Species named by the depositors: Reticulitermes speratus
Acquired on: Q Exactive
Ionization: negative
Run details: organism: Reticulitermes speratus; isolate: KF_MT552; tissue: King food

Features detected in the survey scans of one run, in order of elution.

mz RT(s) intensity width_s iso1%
257.9594 775 1.5e4 36 -
343.8936 775 1.4e4 14 -
327.1807 775 9.5e3 10 -
375.1664 777 1.0e4 21 -
285.0982 777 1.0e4 34 -
419.8945 777 9.4e3 20 -
469.8318 777 9.2e3 19 -
446.1617 779 5.3e4 8 -
344.9794 779 1.6e4 41 -
279.8567 779 1.3e4 10 -
348.8696 779 1.0e4 17 -
310.9315 779 1.0e4 14 -
698.9128 781 2.3e4 60 -
387.8344 781 1.6e4 126 -
550.8004 781 1.3e4 40 -
312.9130 781 1.3e4 55 -
237.9240 781 1.2e4 25 -
287.9057 781 8.9e3 14 -
660.7116 783 2.0e4 16 -
226.9657 783 1.2e4 31 -
299.8822 783 1.1e4 20 -
373.1876 783 9.3e3 10 -
331.2495 785 2.0e4 8 -
387.8760 785 1.5e4 69 -
283.9294 785 1.2e4 53 -
373.1512 785 1.2e4 62 -
294.9549 785 9.0e3 25 -
359.9742 787 1.6e4 71 -
240.9026 787 1.2e4 18 -
224.9649 787 9.9e3 48 -
358.8104 789 1.7e4 78 -
306.0769 789 1.3e4 29 -
387.1667 789 1.0e4 20 -
361.1514 789 1.0e4 18 -
269.2124 791 2.4e4 16 -
331.1404 791 1.8e4 171 -
323.9101 791 1.1e4 12 -
265.1482 791 1.1e4 26 -
320.8646 795 5.8e4 8 -
274.8590 795 5.7e4 8 -
